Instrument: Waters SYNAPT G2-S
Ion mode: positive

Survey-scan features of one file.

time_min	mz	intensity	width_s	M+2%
28.65	455.230	4.6e2	7	-
28.65	280.234	4.6e2	4	-
28.65	325.160	4.3e2	5	-
28.65	269.172	4.2e2	4	-
28.65	268.190	4.1e2	2	-
28.65	231.138	3.7e2	3	-
28.65	297.169	3.7e2	4	-
28.65	357.271	3.6e2	4	-
28.66	121.029	1.1e3	5	-
28.66	279.157	8.9e2	30	-
28.66	221.153	8.4e2	24	-
28.66	295.151	8.2e2	16	-
28.66	151.076	6.9e2	6	-
28.66	247.180	6.6e2	3	-
28.66	495.221	5.4e2	12	-
28.66	77.039	4.8e2	11	-
28.66	245.154	4.6e2	3	-
28.66	237.168	4.6e2	4	-
28.66	491.036	4.3e2	3	-
28.66	147.081	4.1e2	6	-
28.66	559.336	4.1e2	5	-
28.66	383.203	3.9e2	11	-
28.66	67.055	3.7e2	12	-
28.66	245.078	1.1e3	5	-
28.66	311.204	1.1e3	5	-
28.66	309.165	8.5e2	6	-
28.66	335.218	7.4e2	15	-
28.66	523.256	5.7e2	5	-
28.66	407.203	5.3e2	19	-
28.66	325.203	5.0e2	2	-
28.66	475.196	4.9e2	3	-
28.66	395.241	4.7e2	10	-
28.66	369.222	4.4e2	8	-
28.66	294.207	4.3e2	4	-
28.66	285.167	3.9e2	6	-
28.66	133.065	3.9e2	13	-
28.66	261.127	3.7e2	2	-
28.67	291.194	9.7e2	8	-
28.67	177.054	7.7e2	5	-
28.67	373.220	7.5e2	8	-
28.67	286.236	6.4e2	8	-
28.67	205.122	5.4e2	8	-
28.67	390.285	5.2e2	6	-
28.67	351.239	4.8e2	5	-
28.67	93.035	4.1e2	3	-
28.67	435.235	3.6e2	5	-
28.68	453.207	8.3e2	3	-
28.68	339.214	6.6e2	11	-
28.68	333.097	1.0e3	7	-
28.68	327.178	8.8e2	7	-
28.68	181.159	6.7e2	11	-
28.68	283.262	5.5e2	17	-
28.68	199.169	5.4e2	10	-
28.68	273.166	5.3e2	11	-
28.68	183.137	4.7e2	48	-
28.68	261.148	4.5e2	7	-
28.68	331.187	4.4e2	6	-
28.68	437.250	4.3e2	14	-
28.68	233.117	3.8e2	18	-
28.68	627.318	3.8e2	6	-
28.68	159.100	3.6e2	3	-
28.69	459.593	1.2e3	31	-
28.69	437.217	1.0e3	4	-
28.69	355.078	8.7e2	7	-
28.69	328.141	8.7e2	12	-
28.69	373.216	7.6e2	3	-
28.69	202.962	6.5e2	6	-
28.69	411.230	6.2e2	11	-
28.69	71.086	5.3e2	14	-
28.69	621.320	5.1e2	6	-
28.69	180.066	5.1e2	3	-
28.69	107.049	5.0e2	18	-
28.69	198.076	4.9e2	6	-
28.69	511.135	4.8e2	5	-
28.69	99.008	4.0e2	3	-
28.69	397.542	4.0e2	8	-
28.69	470.232	3.6e2	10	-
28.70	220.973	8.8e2	8	-
28.70	101.060	7.1e2	34	-
28.70	223.132	5.6e2	58	-
28.70	523.249	5.6e2	13	-
28.70	227.179	4.4e2	7	-
28.70	349.063	4.1e2	3	-
28.70	357.192	3.9e2	6	-
28.71	495.160	8.0e2	11	-
28.71	520.168	7.4e2	6	-
28.71	440.193	5.9e2	9	-
28.71	348.156	5.5e2	10	-
28.71	264.195	4.5e2	6	-
28.71	313.182	4.4e2	4	-
28.71	286.959	4.2e2	8	-
28.71	176.109	3.8e2	10	-
28.71	425.248	3.8e2	7	-
28.71	327.202	3.7e2	13	-
28.73	469.228	1.0e3	9	-
28.73	207.187	5.6e2	4	-
28.73	203.106	5.5e2	12	-
28.73	319.188	5.5e2	17	-
28.73	363.215	3.9e2	35	-
28.75	151.112	8.2e2	63	-
